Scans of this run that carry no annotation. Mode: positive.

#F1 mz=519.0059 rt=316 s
'283.9683','0.31' '339.9366','0.24' '368.4297','0.29' '368.9640','0.46' '386.4768','0.88' '388.2697','0.24' '421.0329','0.39' '424.4735','1.00' '424.8454','0.22' '424.9784','0.25' '442.4872','0.48' '451.5048','0.28' '480.4819','0.41' '498.4932','0.22'

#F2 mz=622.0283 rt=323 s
'250.8061','0.07' '260.9781','0.08' '269.9885','0.09' '286.9614','0.08' '337.0987','0.10' '385.0530','0.08' '418.4503','0.12' '428.7635','0.13' '484.1953','0.08' '540.0042','0.27' '568.9484','0.09' '576.2314','0.12' '619.3969','0.09' '622.0298','1.00'

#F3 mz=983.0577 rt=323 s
'204.0792','0.11' '307.9159','0.14' '363.9636','0.15' '389.0880','0.11' '456.1218','0.16' '461.8514','0.15' '558.4795','0.14' '648.8140','0.11' '668.9434','0.12' '687.0394','0.16' '705.9216','0.11' '898.9476','0.11' '922.0136','1.00' '923.0012','0.31'

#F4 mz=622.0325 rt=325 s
'276.1591','0.10' '349.9551','0.11' '360.0053','0.12' '374.9210','0.08' '406.9796','0.08' '407.0651','0.09' '435.0322','0.09' '442.8951','0.12' '478.0243','0.09' '481.1323','0.15' '485.7682','0.11' '524.9871','0.06' '531.0502','0.07' '622.0297','1.00'

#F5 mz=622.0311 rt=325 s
'173.1017','0.57' '237.0367','1.00' '248.9130','0.70' '257.0308','0.64' '335.8769','0.60' '343.0126','0.84' '412.8763','0.58' '426.0520','0.85' '472.8716','0.60' '478.0091','0.86' '479.8552','0.73' '500.9810','0.99' '516.9926','0.70' '568.9085','0.54'

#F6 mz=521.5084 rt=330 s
'245.1517','0.18' '339.9777','0.19' '358.9671','0.30' '360.9888','0.21' '364.8372','0.28' '395.4821','1.00' '404.4904','0.37' '414.1838','0.18' '424.4766','0.37' '434.4834','0.19' '442.4984','0.37' '451.4851','0.20' '453.9357','0.18' '468.1747','0.18'

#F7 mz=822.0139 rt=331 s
'176.0668','0.22' '353.3188','0.28' '357.4391','0.29' '390.2442','0.32' '464.7466','0.24' '479.0403','0.25' '536.9592','0.30' '566.7002','0.25' '578.7925','0.26' '585.7358','0.25' '606.0044','0.25' '652.9077','0.20' '743.8964','0.23' '822.0142','1.00'

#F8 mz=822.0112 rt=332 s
'215.0016','0.15' '241.1018','0.15' '253.0043','0.24' '338.7312','0.17' '434.0398','0.17' '496.9718','0.21' '504.9800','0.15' '540.7167','0.13' '563.6609','0.16' '697.0411','0.16' '704.9984','0.15' '715.9532','0.15' '778.9790','0.14' '822.0167','1.00'

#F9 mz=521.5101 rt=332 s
'243.0335','0.23' '306.2930','0.32' '319.8492','0.21' '361.9115','0.21' '386.4724','0.33' '388.8100','0.19' '395.4810','1.00' '424.4800','0.59' '433.4838','0.65' '433.5210','0.28' '454.9222','0.23' '480.4741','0.25' '480.9934','0.19' '508.0184','0.22'

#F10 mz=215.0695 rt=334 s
'171.0794','0.40' '178.0539','1.00' '183.1436','0.22' '184.1142','0.34' '212.1023','0.58'

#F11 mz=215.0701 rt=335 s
'184.1065','0.50' '184.1381','0.17' '212.1051','1.00'

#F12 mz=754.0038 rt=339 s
'241.0478','0.12' '316.1637','0.17' '420.9254','0.19' '426.9809','0.13' '428.0607','0.13' '502.7199','0.13' '503.3580','0.21' '531.7641','0.13' '610.7053','0.12' '616.4005','0.13' '711.8267','0.14' '711.9558','1.00' '712.9789','0.32' '713.9435','0.38'

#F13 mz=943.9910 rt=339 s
'392.0514','0.07' '442.4788','0.12' '460.8795','0.10' '507.4912','0.14' '514.9735','0.07' '664.6245','0.07' '673.0911','0.06' '680.6268','0.07' '682.6409','0.15' '693.7346','0.06' '711.4528','0.06' '762.3074','0.08' '901.9948','0.16' '943.9911','1.00'

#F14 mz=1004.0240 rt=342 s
'246.0436','0.13' '276.1115','0.10' '281.1553','0.10' '333.0022','0.11' '363.2473','0.15' '428.0212','0.11' '452.9755','0.21' '512.9168','0.12' '879.6387','0.10' '899.0322','0.12' '943.9910','1.00' '944.9956','0.17' '946.0114','0.14' '990.0045','0.12'

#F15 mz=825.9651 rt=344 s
'353.9979','0.05' '379.1120','0.05' '530.0962','0.04' '555.9545','0.05' '598.7245','0.07' '612.6763','0.05' '660.7048','0.05' '676.7490','0.06' '693.9428','0.07' '728.8099','0.06' '822.0178','0.06' '823.0092','0.06' '824.0148','0.05' '825.9659','1.00'

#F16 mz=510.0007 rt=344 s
'194.8423','0.44' '219.2071','0.42' '344.8285','0.49' '348.9768','0.50' '376.7728','0.40' '377.9828','0.44' '386.4778','0.91' '398.9359','0.55' '424.4747','1.00' '441.5013','0.45' '451.4822','0.47' '453.9423','0.49' '480.4971','0.42' '491.2890','0.40'

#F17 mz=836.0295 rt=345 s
'182.9811','0.18' '199.1308','0.18' '258.1317','0.16' '291.8920','0.20' '325.2775','0.14' '393.9329','0.22' '540.5964','0.16' '562.0132','0.20' '569.2877','0.16' '713.8452','0.25' '797.1188','0.15' '807.9951','0.66' '808.9954','0.27' '836.0297','1.00'

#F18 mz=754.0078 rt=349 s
'306.8662','0.13' '337.0089','0.13' '376.7370','0.16' '437.1932','0.15' '458.1434','0.15' '461.0335','0.12' '490.9971','0.15' '533.8942','0.18' '563.0067','0.17' '579.9433','0.13' '593.7526','0.14' '681.8135','0.14' '711.9573','1.00' '713.9713','0.16'

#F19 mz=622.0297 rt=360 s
'311.0010','0.12' '354.8015','0.16' '363.2713','0.14' '407.9774','0.12' '411.0036','0.11' '413.9902','0.13' '470.8148','0.12' '473.8124','0.12' '475.9906','0.12' '488.8110','0.12' '508.9116','0.11' '526.1881','0.14' '555.7095','0.11' '622.0255','1.00'

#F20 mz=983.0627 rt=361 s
'237.1225','0.10' '286.9883','0.09' '370.8045','0.10' '486.9726','0.13' '648.8571','0.11' '664.5955','0.11' '743.9992','0.10' '776.6489','0.10' '832.1610','0.11' '862.9263','0.11' '895.1259','0.10' '920.8552','0.09' '922.0099','1.00' '923.0106','0.19'

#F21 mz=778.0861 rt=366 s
'226.0725','0.21' '343.0397','0.12' '354.1193','0.15' '359.0276','0.13' '416.6995','0.15' '452.8542','0.15' '482.9792','0.20' '545.6943','0.12' '557.1970','0.13' '608.9976','0.12' '693.9858','1.00' '694.0393','0.12' '694.9871','0.19' '728.9347','0.15'

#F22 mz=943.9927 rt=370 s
'325.2763','0.08' '424.4861','0.07' '550.6270','0.09' '553.8673','0.08' '562.9858','0.07' '657.9927','0.08' '702.0565','0.07' '729.0815','0.07' '732.1285','0.10' '741.3765','0.08' '817.5184','0.08' '849.8010','0.10' '855.0112','0.08' '943.9934','1.00'

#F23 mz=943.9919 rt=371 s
'242.1248','0.10' '337.0911','0.13' '344.2727','0.15' '371.0562','0.11' '481.3366','0.11' '498.4872','0.11' '620.8520','0.12' '625.0026','0.13' '667.8494','0.11' '684.6299','0.11' '795.1130','0.10' '864.0264','0.13' '928.0598','0.12' '943.9909','1.00'

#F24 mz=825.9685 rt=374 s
'192.0308','0.09' '278.9559','0.14' '357.8866','0.09' '398.8135','0.10' '486.9302','0.08' '495.4070','0.08' '613.8881','0.09' '699.8024','0.09' '723.3703','0.09' '730.5125','0.10' '787.3307','0.09' '822.0172','0.22' '823.0551','0.24' '825.9696','1.00'

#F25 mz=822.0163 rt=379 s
'176.8512','0.27' '227.0675','0.39' '247.9729','0.25' '248.0961','0.38' '272.9787','0.27' '300.1869','0.21' '483.0040','0.22' '524.7676','0.26' '658.7698','0.22' '666.1981','0.25' '672.9590','0.22' '676.9608','0.26' '705.1441','0.21' '822.0134','1.00'

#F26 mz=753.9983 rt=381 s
'279.0363','0.21' '316.9455','0.13' '330.8208','0.13' '351.2622','0.13' '402.2238','0.13' '403.0605','0.14' '470.8647','0.14' '562.1672','0.13' '602.0071','0.16' '642.9457','0.13' '646.0907','0.13' '688.8857','0.14' '711.9594','1.00' '713.9482','0.26'

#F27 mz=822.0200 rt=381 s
'392.9070','0.11' '416.9143','0.13' '487.2097','0.12' '505.0095','0.11' '510.7787','0.14' '515.9695','0.12' '537.8621','0.19' '581.6370','0.12' '599.0545','0.11' '603.0224','0.11' '619.8984','0.15' '698.9529','0.11' '760.8304','0.14' '822.0184','1.00'

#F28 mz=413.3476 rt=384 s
'175.1180','0.16' '195.0298','0.11' '233.1008','0.15' '235.0542','0.12' '238.2626','0.11' '309.3263','0.11' '327.3333','0.13' '331.3965','0.12' '333.1646','0.14' '354.2998','0.55' '355.3098','0.16' '356.8751','0.10' '396.3281','0.15' '413.3456','1.00'

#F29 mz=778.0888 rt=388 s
'223.1363','0.13' '400.1322','0.19' '447.9357','0.13' '557.2875','0.15' '595.0920','0.11' '602.8708','0.12' '604.2018','0.12' '606.3054','0.12' '649.2679','0.12' '662.5864','0.15' '664.6327','0.15' '667.4807','0.12' '693.9901','1.00' '718.3442','0.16'

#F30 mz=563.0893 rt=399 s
'210.0099','0.09' '254.8360','0.11' '285.0041','0.07' '286.0000','0.07' '300.0544','0.09' '347.9830','0.09' '357.0488','0.07' '374.7397','0.08' '382.9057','0.07' '395.1686','0.12' '417.1841','0.11' '446.0844','0.14' '460.5013','0.12' '563.0939','1.00'

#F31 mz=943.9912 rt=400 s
'248.9788','0.09' '395.4746','0.10' '424.4732','0.11' '442.4797','0.08' '507.9896','0.06' '587.7457','0.08' '633.9734','0.09' '683.6172','0.06' '684.6445','0.07' '743.9828','0.06' '886.2275','0.06' '902.0268','0.10' '902.9844','0.08' '943.9930','1.00'

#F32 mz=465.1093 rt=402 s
'191.0028','0.09' '208.0429','0.14' '225.0051','0.09' '225.0425','0.17' '226.0430','0.08' '267.0000','0.11' '281.0544','0.17' '299.0597','1.00' '300.0677','0.11' '335.1991','0.09' '359.0286','0.16' '361.9729','0.07' '386.2878','0.07' '429.0859','0.07'

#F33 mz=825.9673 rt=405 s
'204.9410','0.09' '297.2326','0.08' '427.1389','0.08' '476.8035','0.11' '500.9471','0.08' '541.0473','0.08' '578.4360','0.12' '588.0507','0.08' '598.2450','0.10' '693.9532','0.09' '754.3565','0.09' '763.0107','0.18' '823.0219','0.12' '825.9691','1.00'

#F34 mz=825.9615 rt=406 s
'298.1505','0.10' '308.1447','0.12' '337.2689','0.11' '498.0185','0.13' '522.7923','0.12' '527.2349','0.15' '536.7184','0.15' '609.1375','0.10' '619.6421','0.14' '636.7619','0.11' '647.2715','0.11' '736.9182','0.12' '822.0129','0.19' '825.9669','1.00'

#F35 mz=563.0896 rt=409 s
'224.0547','0.09' '283.0355','0.08' '286.0002','0.09' '307.8587','0.08' '315.9519','0.10' '343.0131','0.07' '345.0277','0.07' '353.2101','0.07' '381.1257','0.09' '440.9960','0.07' '443.3054','0.07' '475.0427','0.07' '516.2107','0.08' '563.0936','1.00'

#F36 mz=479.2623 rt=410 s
'210.9661','0.07' '211.0201','0.07' '221.0315','0.10' '232.1041','0.05' '250.8374','0.08' '254.8436','0.09' '274.9376','0.08' '322.2344','0.06' '323.0568','0.06' '337.1089','0.11' '359.1517','0.08' '434.7927','0.06' '445.8822','0.06' '479.2568','1.00'

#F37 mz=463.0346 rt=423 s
'168.8616','0.17' '205.0009','0.28' '241.0285','0.16' '247.1540','0.26' '279.0193','0.62' '281.0087','0.19' '283.0305','0.15' '297.0344','0.40' '315.0492','0.33' '369.2048','0.21' '427.0542','0.18' '430.0453','0.20' '445.0656','1.00' '446.0714','0.27'

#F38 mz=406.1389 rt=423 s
'207.0313','0.17' '208.0326','0.04' '209.0111','0.08' '223.0636','0.29' '225.0424','1.00' '226.0433','0.23' '227.0220','0.25' '228.0269','0.04' '281.0506','0.20' '282.0505','0.05' '285.0094','0.04' '299.0616','0.50' '300.0642','0.10' '301.0590','0.06'

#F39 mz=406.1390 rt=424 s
'207.0312','0.22' '209.0319','0.07' '223.0641','0.65' '224.0690','0.09' '225.0431','1.00' '226.0453','0.18' '227.0239','0.27' '281.0536','0.13' '282.0539','0.09' '283.0400','0.12' '285.0085','0.09' '299.0634','0.35' '300.0613','0.12' '301.0617','0.13'

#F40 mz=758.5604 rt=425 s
'184.0725','1.00' '211.0410','0.10' '231.1594','0.13' '261.0301','0.11' '265.1331','0.10' '328.9304','0.10' '335.2255','0.11' '467.0525','0.13' '510.6184','0.13' '529.7341','0.16' '566.3950','0.13' '629.7219','0.11' '664.3432','0.11' '689.0261','0.13'

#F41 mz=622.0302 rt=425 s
'209.1115','0.09' '253.0427','0.11' '289.9433','0.14' '309.2930','0.14' '328.8125','0.14' '344.9764','0.11' '384.9315','0.09' '411.1339','0.12' '421.1509','0.09' '455.9829','0.14' '457.1463','0.14' '458.8541','0.12' '539.9865','0.12' '622.0269','1.00'

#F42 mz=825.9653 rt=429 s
'179.0255','0.09' '248.0260','0.09' '268.9576','0.08' '280.2719','0.08' '357.1960','0.08' '519.4344','0.10' '540.7770','0.09' '561.8942','0.12' '671.6649','0.11' '756.3677','0.08' '769.0479','0.08' '822.0132','0.09' '822.0659','0.09' '825.9659','1.00'

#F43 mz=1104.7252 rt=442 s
'215.0069','0.19' '412.0793','0.17' '464.9795','0.19' '504.0971','0.14' '521.4408','0.14' '552.5167','0.21' '680.6475','0.14' '682.6361','1.00' '683.0908','0.15' '683.6359','0.79' '684.6679','0.26' '693.0293','0.14' '914.4476','0.14' '1002.9671','0.23'

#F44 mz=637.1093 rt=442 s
'153.0093','0.05' '207.0265','0.05' '225.0368','0.05' '239.1561','0.05' '245.1488','0.05' '283.2632','0.04' '315.0237','0.05' '342.0096','0.04' '347.9765','0.06' '358.0874','0.06' '495.4171','0.04' '546.0078','0.04' '595.2521','0.05' '637.1105','1.00'

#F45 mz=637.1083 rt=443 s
'285.0055','0.13' '336.9930','0.09' '343.0154','0.09' '360.0287','0.08' '384.9214','0.08' '413.0146','0.07' '474.9580','0.09' '537.4920','0.08' '558.9353','0.08' '591.3635','0.07' '611.9575','0.07' '619.0967','0.09' '634.5519','0.09' '637.1065','1.00'

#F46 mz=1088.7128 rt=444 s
'220.9088','0.09' '300.2850','0.12' '310.1054','0.11' '311.2644','0.11' '426.4078','0.09' '666.6414','1.00' '666.8395','0.08' '667.6474','0.16' '668.6262','0.08' '812.6382','0.09' '927.3139','0.09' '945.0246','0.09' '974.0009','0.08' '983.5496','0.09'

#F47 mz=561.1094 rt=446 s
'195.9601','0.10' '200.8913','0.11' '225.0568','0.17' '257.1812','0.12' '298.2554','0.11' '330.9996','0.11' '337.8394','0.12' '363.2184','0.15' '377.9781','0.14' '451.9117','0.11' '483.1232','0.11' '525.5951','0.10' '543.0847','0.11' '561.1108','1.00'

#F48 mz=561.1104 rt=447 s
'183.0312','0.08' '226.0532','0.07' '270.9646','0.07' '278.9836','0.08' '301.0636','0.19' '301.1367','0.07' '309.2043','0.06' '345.1599','0.06' '350.2016','0.08' '361.1936','0.09' '369.2001','0.08' '437.1656','0.08' '458.4642','0.06' '561.1074','1.00'

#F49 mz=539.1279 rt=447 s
'223.0652','0.34' '225.0381','0.30' '226.0474','0.13' '227.0236','0.14' '266.9955','0.21' '281.0561','0.36' '285.0069','0.26' '286.0164','0.14' '287.1303','0.17' '299.0633','1.00' '300.0649','0.16' '301.0572','0.22' '355.0686','0.30' '359.0323','0.26'

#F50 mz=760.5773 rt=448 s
'178.0578','0.10' '184.0707','1.00' '185.0696','0.16' '239.2358','0.19' '317.2170','0.10' '324.8954','0.10' '341.1644','0.10' '363.0093','0.12' '403.0106','0.13' '510.8474','0.11' '536.0040','0.10' '575.4903','0.12' '693.9988','0.16' '758.5656','0.13'

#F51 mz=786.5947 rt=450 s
'184.0747','1.00' '185.0746','0.13' '258.1020','0.14' '259.1622','0.18' '290.7920','0.13' '308.1112','0.18' '330.2466','0.12' '359.0006','0.17' '371.1547','0.18' '491.2249','0.22' '558.8119','0.12' '587.0296','0.13' '600.5066','0.12' '786.5989','0.19'

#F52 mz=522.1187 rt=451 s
'223.0614','0.23' '225.0420','0.87' '227.0242','0.27' '247.0948','0.14' '281.0525','0.26' '282.0436','0.24' '283.0525','0.23' '288.9729','0.15' '299.0588','1.00' '300.0638','0.29' '301.0685','0.14' '305.9492','0.14' '415.0331','0.19' '424.1401','0.17'

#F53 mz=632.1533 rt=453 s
'223.0656','0.82' '224.0578','0.55' '225.0484','0.30' '226.0408','0.21' '285.0103','0.64' '341.0154','0.66' '344.9829','0.20' '355.0696','0.64' '356.0619','0.25' '359.0245','1.00' '360.0315','0.46' '361.0257','0.28' '415.0296','0.60' '417.0367','0.35'

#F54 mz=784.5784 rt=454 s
'184.0715','1.00' '185.0753','0.16' '240.1591','0.15' '305.2570','0.16' '318.0271','0.14' '342.0328','0.12' '389.8989','0.13' '442.8141','0.13' '457.0255','0.14' '505.0227','0.12' '547.8533','0.13' '578.8149','0.19' '659.0227','0.13' '666.2910','0.12'

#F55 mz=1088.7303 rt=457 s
'299.2518','0.26' '521.4567','0.08' '547.5099','0.09' '596.5398','0.11' '663.6471','0.10' '666.6418','1.00' '667.6514','0.23' '668.6154','0.15' '669.6071','0.16' '720.2182','0.10' '745.7014','0.11' '835.0036','0.09' '859.4474','0.09' '1027.4124','0.09'

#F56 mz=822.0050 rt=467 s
'226.0387','0.65' '299.2602','0.62' '364.1362','0.86' '519.2512','0.60' '551.5065','1.00' '558.4823','0.71' '581.3802','0.50' '639.8735','0.71' '642.6183','0.62' '643.5209','0.51' '734.7095','0.55' '744.0250','0.51' '763.4788','0.60' '820.3675','0.65'

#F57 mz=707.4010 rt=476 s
'289.1560','0.10' '295.1274','0.09' '302.0320','0.09' '355.0598','0.11' '355.0863','0.08' '359.0435','0.09' '416.0312','0.10' '419.0052','0.12' '425.0951','0.09' '460.9574','0.10' '601.9045','0.13' '619.4155','0.09' '705.1069','0.10' '707.4001','1.00'

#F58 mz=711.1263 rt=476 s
'225.0592','0.06' '261.0287','0.06' '296.3357','0.07' '385.2898','0.06' '417.0267','0.09' '418.0426','0.07' '447.7462','0.07' '505.1625','0.06' '528.7591','0.09' '573.4824','0.12' '665.6381','0.07' '707.4121','0.10' '708.4082','0.17' '711.1258','1.00'

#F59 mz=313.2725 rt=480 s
'207.0322','0.12' '225.0425','0.36' '248.9882','0.24' '265.0211','0.37' '266.0194','0.18' '266.9998','0.57' '267.9993','0.19' '268.9961','0.12' '281.0491','0.13' '283.0299','1.00' '284.0308','0.21' '285.0206','0.19' '299.0607','0.43' '300.0656','0.17'

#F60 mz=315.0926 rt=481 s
'225.0430','0.49' '226.0421','0.15' '248.9890','0.22' '265.0202','0.46' '266.0228','0.15' '266.9987','0.88' '267.9982','0.22' '268.9946','0.17' '281.0518','0.23' '283.0307','1.00' '284.0337','0.18' '285.0251','0.19' '299.0623','0.59' '300.0604','0.23'

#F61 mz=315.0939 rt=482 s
'225.0439','0.47' '226.0442','0.12' '265.0205','0.50' '266.0209','0.20' '266.9994','0.64' '267.9998','0.26' '268.9895','0.18' '281.0474','0.11' '283.0292','1.00' '284.0283','0.25' '285.0273','0.24' '299.0611','0.35' '300.0602','0.12' '301.0555','0.10'

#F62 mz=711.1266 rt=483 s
'268.9999','0.04' '277.2178','0.03' '339.1705','0.03' '343.0137','0.05' '356.0796','0.04' '361.0345','0.05' '361.1617','0.04' '419.0358','0.04' '419.9995','0.04' '462.9391','0.04' '487.4282','0.04' '531.7575','0.05' '619.7325','0.03' '711.1274','1.00'

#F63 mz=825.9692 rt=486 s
'184.0796','0.24' '239.1761','0.12' '378.9755','0.17' '426.2309','0.23' '492.2716','0.12' '564.4983','0.12' '585.7202','0.23' '652.2839','0.15' '708.6119','0.13' '766.4758','0.14' '767.4951','0.13' '805.6005','0.13' '822.0103','0.23' '825.9642','1.00'

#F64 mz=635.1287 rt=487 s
'223.0630','0.05' '225.0431','0.16' '281.0531','0.12' '287.0161','0.08' '355.0667','0.11' '356.0807','0.09' '357.0671','0.16' '358.0619','0.08' '361.0261','0.05' '361.0654','0.06' '431.0796','0.06' '604.9612','0.05' '633.1613','0.06' '635.1319','1.00'

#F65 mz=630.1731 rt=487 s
'223.0616','0.67' '225.0446','0.19' '281.0500','0.47' '285.0133','0.30' '286.0110','0.13' '299.0638','0.67' '300.0587','0.38' '341.0134','0.25' '343.0288','0.18' '355.0726','1.00' '356.0721','0.46' '357.0678','0.15' '359.0295','0.36' '360.0304','0.12'

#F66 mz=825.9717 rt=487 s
'263.2695','0.10' '373.0470','0.09' '380.2861','0.07' '416.2373','0.08' '479.1099','0.11' '498.8997','0.07' '521.1943','0.09' '563.0131','0.08' '696.9784','0.08' '710.0406','0.09' '711.1491','0.09' '734.3996','0.08' '823.6212','0.08' '825.9658','1.00'

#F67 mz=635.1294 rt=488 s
'225.0404','0.08' '225.0634','0.06' '281.0566','0.04' '282.0448','0.04' '286.0113','0.04' '297.0835','0.06' '299.0624','0.10' '301.0576','0.08' '356.0645','0.07' '357.0716','0.19' '358.0610','0.05' '359.0271','0.08' '359.0713','0.08' '635.1256','1.00'

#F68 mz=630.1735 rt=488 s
'223.0617','0.42' '225.0403','0.11' '267.0016','0.16' '268.9779','0.09' '281.0493','0.38' '283.0551','0.10' '285.0099','0.28' '299.0619','0.56' '339.0496','0.09' '355.0699','1.00' '358.0624','0.09' '359.0260','0.18' '360.0219','0.11' '429.0909','0.24'

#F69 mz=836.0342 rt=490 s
'209.1118','0.15' '415.0351','0.16' '573.4857','0.13' '575.4950','0.21' '575.5969','0.16' '578.5292','0.18' '580.5283','0.22' '586.8082','0.14' '756.7964','0.14' '777.4773','0.14' '780.5391','0.17' '781.5684','0.14' '807.9996','0.35' '836.0281','1.00'

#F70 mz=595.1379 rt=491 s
'207.0309','0.23' '210.0173','0.18' '223.0611','0.14' '225.0426','0.75' '226.0530','0.11' '227.0345','0.20' '266.9979','0.15' '284.0378','0.11' '299.0599','1.00' '300.0634','0.35' '301.0608','0.26' '302.0900','0.13' '355.0679','0.60' '357.0624','0.25'

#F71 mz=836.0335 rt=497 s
'198.8576','0.13' '208.9155','0.12' '277.2094','0.13' '573.4769','0.15' '575.4992','0.32' '576.4970','0.15' '603.9530','0.10' '694.7898','0.11' '767.4696','0.11' '780.5439','0.15' '808.0126','0.14' '819.5291','0.12' '833.5572','0.11' '836.0269','1.00'

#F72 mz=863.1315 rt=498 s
'211.1623','0.13' '481.9714','0.15' '550.0184','0.12' '577.5074','0.13' '589.5098','0.14' '603.5349','0.17' '604.5261','0.15' '605.5497','0.16' '661.6444','0.13' '680.6570','0.16' '744.4487','0.20' '861.1314','0.24' '861.5136','0.14' '863.1241','1.00'

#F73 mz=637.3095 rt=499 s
'207.9857','0.12' '267.0558','0.13' '334.9649','0.12' '337.0158','0.20' '354.2664','0.12' '393.0984','0.19' '504.9826','0.12' '519.2238','0.11' '522.0556','0.16' '525.1826','0.62' '581.2456','1.00' '582.2786','0.28' '607.2397','0.11' '635.1209','0.47'

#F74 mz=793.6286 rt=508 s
'206.1535','0.12' '216.9789','0.11' '221.1808','0.25' '236.1630','0.26' '250.1767','1.00' '362.3039','0.13' '385.2165','0.11' '424.1731','0.14' '437.2410','0.14' '501.2970','0.15' '564.1777','0.11' '580.9024','0.12' '676.5014','0.12' '682.7277','0.16'

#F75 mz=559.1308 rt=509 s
'223.0635','0.09' '225.0623','0.11' '226.0509','0.11' '227.0412','0.24' '267.0075','0.08' '285.0089','0.15' '287.0066','0.29' '300.0599','0.09' '301.0703','0.08' '356.0636','0.11' '357.0666','0.14' '358.0688','0.09' '360.0724','0.09' '559.1322','1.00'

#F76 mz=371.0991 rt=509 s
'203.1885','0.09' '267.0008','0.49' '268.0035','0.08' '268.9800','0.25' '281.0502','0.11' '282.0478','0.10' '284.0269','0.09' '285.0094','1.00' '286.0068','0.13' '287.0052','0.17' '299.0591','0.68' '303.0291','0.11' '313.2009','0.07' '331.1464','0.08'

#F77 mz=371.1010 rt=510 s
'250.9670','0.09' '265.0147','0.08' '266.9987','0.64' '267.9961','0.12' '268.9779','0.39' '269.9789','0.18' '281.0517','0.14' '285.0094','1.00' '286.0093','0.34' '287.0068','0.11' '299.0620','0.54' '300.0661','0.19' '303.0200','0.21' '304.0221','0.07'

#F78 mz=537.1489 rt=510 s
'223.0634','0.42' '225.0428','0.53' '226.0430','0.13' '227.0225','0.12' '266.9979','0.30' '268.9778','0.17' '281.0505','0.22' '285.0107','0.76' '286.0088','0.22' '299.0614','0.56' '300.0624','0.17' '355.0706','1.00' '356.0699','0.29' '357.0688','0.20'

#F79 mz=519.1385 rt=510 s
'222.0850','0.08' '225.0422','0.13' '239.0954','0.18' '267.0072','0.11' '281.0507','0.44' '282.0515','0.10' '283.0327','0.11' '284.0333','0.10' '299.0622','1.00' '300.0602','0.39' '301.0603','0.16' '326.9707','0.15' '344.9787','0.18' '359.0348','0.18'

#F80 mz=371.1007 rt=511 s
'265.0168','0.05' '266.9994','0.58' '268.0009','0.07' '268.9802','0.23' '269.9812','0.11' '270.9767','0.05' '281.0508','0.17' '283.0298','0.08' '285.0087','1.00' '286.0087','0.25' '287.0089','0.06' '299.0627','0.50' '300.0633','0.11' '303.0204','0.23'

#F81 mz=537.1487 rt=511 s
'207.0338','0.13' '223.0623','0.41' '225.0430','0.52' '266.9980','0.34' '268.9771','0.17' '281.0517','0.26' '285.0083','1.00' '286.0087','0.21' '299.0608','0.79' '300.0604','0.16' '303.0202','0.15' '355.0697','0.96' '356.0702','0.37' '357.0661','0.17'

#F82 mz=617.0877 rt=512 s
'215.0837','0.12' '271.0775','0.16' '286.0091','0.10' '305.0190','0.14' '359.0475','0.17' '391.3301','0.12' '461.2841','0.11' '487.0709','0.11' '521.4586','0.10' '549.4197','0.09' '559.1292','1.00' '560.1314','0.28' '561.1242','0.17' '597.3553','0.10'

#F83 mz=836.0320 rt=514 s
'234.0155','0.23' '321.7435','0.21' '336.1356','0.21' '409.3918','0.33' '573.4882','0.18' '574.5085','0.23' '575.5068','0.57' '576.5096','0.30' '590.2056','0.19' '599.5563','0.19' '780.5626','0.34' '782.5814','0.19' '820.4318','0.20' '836.0266','1.00'

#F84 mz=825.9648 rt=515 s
'220.1013','0.19' '227.0372','0.20' '403.0276','0.18' '565.5076','0.21' '581.6407','0.18' '611.5110','0.18' '622.4857','0.19' '691.6017','0.19' '731.4047','0.16' '760.4895','0.28' '760.8161','0.18' '823.5674','0.16' '823.7214','0.23' '825.9691','1.00'

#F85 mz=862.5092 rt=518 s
'245.2148','0.14' '362.2487','0.15' '448.0363','0.17' '511.3603','0.14' '599.5047','0.47' '603.5231','0.14' '621.4847','0.54' '745.4789','0.70' '746.4766','0.23' '747.4821','0.16' '804.5468','1.00' '805.5511','0.41' '805.6095','0.24' '806.5797','0.18'

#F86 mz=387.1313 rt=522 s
'207.0259','0.06' '209.0066','0.04' '225.0488','0.04' '248.9888','0.04' '265.0175','0.06' '266.0250','0.06' '267.0012','0.05' '269.9817','0.03' '281.0532','0.25' '282.0510','0.11' '283.0289','0.19' '299.0614','1.00' '300.0590','0.24' '301.0603','0.11'

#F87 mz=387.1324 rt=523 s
'225.0457','0.12' '227.0229','0.05' '248.9827','0.06' '265.0209','0.17' '266.9960','0.09' '268.0019','0.08' '269.0033','0.04' '281.0534','0.25' '282.0536','0.11' '283.0363','0.15' '284.0293','0.07' '299.0606','1.00' '300.0633','0.14' '301.0546','0.16'

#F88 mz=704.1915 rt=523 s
'184.0732','0.19' '223.0644','0.46' '225.0408','0.21' '226.0433','0.08' '266.9965','0.11' '281.0491','0.18' '285.0117','0.20' '299.0612','0.67' '355.0699','1.00' '356.0704','0.34' '357.0700','0.24' '359.0330','0.27' '429.0889','0.27' '430.0888','0.12'

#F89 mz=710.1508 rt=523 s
'223.0618','0.08' '224.0644','0.06' '225.0598','0.07' '299.0640','0.07' '301.0625','0.08' '303.0494','0.04' '355.0785','0.05' '356.0812','0.06' '357.0658','0.10' '358.0640','0.14' '359.0669','0.04' '431.0999','0.05' '693.6084','0.04' '710.1464','1.00'

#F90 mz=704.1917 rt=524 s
'184.0747','0.35' '223.0630','0.49' '224.0655','0.21' '225.0423','0.31' '281.0505','0.20' '285.0099','0.14' '299.0609','1.00' '300.0628','0.24' '355.0699','1.00' '356.0713','0.28' '357.0643','0.20' '359.0267','0.32' '429.0906','0.30' '430.0916','0.13'

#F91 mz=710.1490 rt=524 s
'175.1550','0.05' '224.0660','0.04' '225.0468','0.04' '266.9922','0.03' '283.0465','0.04' '299.0604','0.06' '301.0642','0.05' '355.0707','0.06' '356.0647','0.08' '357.0609','0.12' '358.0668','0.09' '359.0603','0.08' '362.0202','0.04' '710.1469','1.00'

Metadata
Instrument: maXis
Run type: blank
Method: C18 reversed phase, ESI, maXis Q-TOF
Data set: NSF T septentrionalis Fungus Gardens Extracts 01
